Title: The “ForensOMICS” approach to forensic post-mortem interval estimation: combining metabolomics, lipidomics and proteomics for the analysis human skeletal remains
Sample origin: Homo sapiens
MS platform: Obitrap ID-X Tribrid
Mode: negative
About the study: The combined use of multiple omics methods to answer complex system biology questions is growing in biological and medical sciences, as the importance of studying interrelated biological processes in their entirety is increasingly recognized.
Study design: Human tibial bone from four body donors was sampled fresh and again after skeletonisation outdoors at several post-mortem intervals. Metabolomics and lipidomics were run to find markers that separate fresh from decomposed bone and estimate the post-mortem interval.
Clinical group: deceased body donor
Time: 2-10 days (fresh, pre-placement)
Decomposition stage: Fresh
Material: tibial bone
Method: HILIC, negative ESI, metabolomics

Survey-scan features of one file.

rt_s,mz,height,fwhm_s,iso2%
521,791.604,4.6e4,10,-
521,875.609,3.2e4,17,-
521,970.750,3.1e4,10,-
522,678.557,1.3e5,5,35
522,1004.705,9.1e4,28,-
522,869.671,9.0e4,7,-
522,764.610,7.1e4,5,-
522,903.652,5.4e4,13,-
522,684.337,5.3e4,20,-
522,810.615,4.9e4,5,-
522,1105.712,4.4e4,12,-
522,1050.749,4.1e4,27,-
522,1101.694,4.1e4,28,-
522,1064.715,3.8e4,7,-
522,1075.763,3.6e4,19,-
522,861.642,3.4e4,20,-
522,377.299,3.4e4,123,-
522,1142.730,3.4e4,3,-
522,370.242,3.1e4,16,-
523,978.687,6.9e4,8,-
523,960.755,6.8e4,7,-
523,436.875,6.0e4,31,-
523,705.576,4.0e4,8,-
523,682.508,3.0e4,6,-
523,925.694,7.0e4,12,-
523,886.460,3.1e4,5,-
524,969.746,1.1e5,13,-
524,792.608,7.7e4,8,-
524,977.684,6.9e4,49,-
524,1049.744,5.9e4,38,-
524,780.564,4.9e4,23,-
524,762.454,4.3e4,22,-
524,811.589,4.2e4,5,-
524,813.599,4.0e4,5,-
524,773.376,3.7e4,20,-
524,899.643,3.5e4,5,-
524,1063.710,3.5e4,4,-
524,1089.722,3.3e4,11,-
524,1065.726,3.1e4,11,-
524,1103.704,3.0e4,27,-
524,1038.725,3.8e4,16,-
525,439.282,4.7e4,21,-
525,1036.729,4.4e4,21,-
525,1042.761,3.0e4,4,-
526,1016.743,8.8e4,23,-
526,668.581,3.8e4,5,-
526,446.261,3.3e4,13,-
526,489.285,3.1e4,34,-
526,873.607,8.4e4,21,-
526,510.879,6.2e4,17,-
526,772.374,5.3e4,17,-
526,926.699,4.2e4,8,-
526,840.470,3.7e4,39,-
527,1111.719,5.1e4,7,-
527,698.584,1.1e5,6,38
527,650.865,7.8e4,16,-
527,368.888,7.8e4,28,-
527,442.892,6.4e4,28,-
527,572.850,4.5e4,23,-
527,935.754,3.1e4,8,-
528,624.555,1.3e5,5,-
528,695.580,8.0e4,5,-
528,1041.712,4.6e4,18,-
528,725.603,4.3e4,5,-
528,372.900,8.3e4,35,-
528,1057.711,8.1e4,11,-
528,927.703,3.8e4,15,-
528,488.321,2.9e4,22,-
528,1076.765,2.9e4,13,-
529,582.878,1.3e5,29,-
529,791.637,1.2e5,5,-
529,445.258,1.2e5,70,-
529,520.908,1.1e5,31,-
529,726.532,9.8e4,4,-
529,644.848,5.9e4,19,-
529,504.862,5.7e4,30,-
529,1034.755,4.6e4,15,-
529,640.837,4.2e4,13,-
529,844.413,3.7e4,20,-
529,864.655,3.3e4,7,-
529,936.757,3.3e4,5,-
529,637.321,3.2e4,34,-
529,631.344,3.1e4,19,-
530,721.596,1.4e5,5,-
530,753.545,1.1e5,24,-
530,508.874,9.0e4,30,-
530,629.545,8.3e4,5,-
530,755.544,5.7e4,35,-
530,751.407,5.5e4,24,-
530,959.673,4.8e4,8,-
530,680.543,4.8e4,4,-
530,673.391,4.6e4,21,-
530,712.835,4.5e4,10,-
530,718.853,4.1e4,15,-
530,709.361,3.8e4,26,-
530,933.658,3.3e4,15,-
530,862.647,3.2e4,10,-
530,798.590,3.1e4,7,-
530,818.656,8.9e4,5,-
530,872.679,8.5e4,5,-
530,953.722,8.4e4,4,-
530,672.567,6.6e4,5,42
530,588.895,6.5e4,27,-
530,797.398,4.1e4,13,-
530,921.597,3.7e4,20,-
530,798.423,3.4e4,12,-
530,421.279,3.3e4,24,-
530,720.569,3.1e4,9,-
530,721.410,2.9e4,20,-
531,576.861,7.8e4,31,-
531,1006.695,7.4e4,4,-
531,877.550,7.0e4,15,50
531,1152.695,6.5e4,5,-
531,723.532,6.2e4,5,-
531,847.668,4.3e4,4,-
531,707.580,3.5e4,4,-
531,886.460,3.2e4,11,-
531,599.526,1.2e5,5,-
531,751.606,7.7e4,6,-
531,1008.691,3.9e4,4,-
531,656.882,3.2e4,27,-
532,578.866,4.3e4,15,-
532,1035.767,3.5e4,6,-
532,764.453,3.4e4,21,-
533,846.667,8.0e4,6,-
533,756.544,3.5e4,22,-
533,712.607,3.0e4,4,-
533,996.718,1.0e5,33,-
533,374.905,6.7e4,32,-
534,440.887,1.1e5,34,-
534,797.590,6.1e4,19,-
534,952.702,3.5e4,7,-
534,633.341,3.2e4,35,-
534,869.630,2.9e4,14,-
534,754.547,6.5e4,20,-
534,980.685,5.6e4,4,-
534,1126.682,5.5e4,5,-
534,814.638,4.6e4,4,-
534,730.328,3.4e4,17,-
535,1033.750,7.6e4,15,-
535,739.535,4.5e4,12,-
535,752.409,3.3e4,21,-
535,406.305,3.1e4,35,-
535,995.713,1.4e5,30,-
535,614.526,9.8e4,5,37
535,664.586,4.4e4,5,-
535,819.658,4.3e4,9,-
535,641.545,4.2e4,3,-
535,638.570,3.3e4,7,-
535,938.737,3.3e4,13,-
535,763.457,3.0e4,21,-
536,1019.773,7.9e4,13,-
536,954.728,4.1e4,18,-
536,844.631,4.0e4,7,-
537,875.659,1.4e5,13,-
537,1129.620,1.0e5,6,-
537,694.596,5.5e4,4,-
537,1197.608,3.1e4,6,-
537,937.732,6.2e4,9,-
537,942.644,6.1e4,5,-
537,1051.602,5.4e4,6,50
537,1191.589,5.1e4,5,-
537,1045.584,3.1e4,7,-
537,1009.615,3.0e4,3,-
538,909.637,1.3e5,5,-
538,983.616,1.2e5,6,54
538,1123.603,1.1e5,5,21
538,972.658,7.9e4,17,-
538,1005.602,5.0e4,4,73
538,1010.632,4.1e4,3,-
538,798.604,3.6e4,5,-
538,1000.603,3.1e4,3,-
538,1189.946,3.0e4,3,-
538,907.685,3.0e4,5,-
538,874.661,1.1e5,6,-
538,979.744,7.3e4,16,-
538,931.614,4.7e4,15,-
538,666.557,4.2e4,5,-
538,469.127,3.8e4,21,-
538,964.758,3.0e4,4,-
539,761.570,7.0e4,5,-
539,941.631,4.5e4,5,-
539,834.614,3.7e4,14,-
539,747.611,3.6e4,7,-
539,1039.638,2.9e4,3,-
539,850.605,3.3e4,5,-
540,864.819,5.3e4,5,-
540,790.403,4.1e4,18,-
540,1045.704,3.4e4,16,-
541,1166.773,1.0e5,5,27
541,870.664,6.2e4,6,-
541,1098.591,3.4e4,6,-
541,1004.781,3.2e4,9,-
541,833.614,6.6e4,5,-
541,838.479,5.8e4,5,-
541,824.917,5.3e4,5,-
541,958.604,4.8e4,3,-
541,735.545,4.0e4,15,-
541,979.590,3.4e4,7,-
541,839.494,3.3e4,3,-
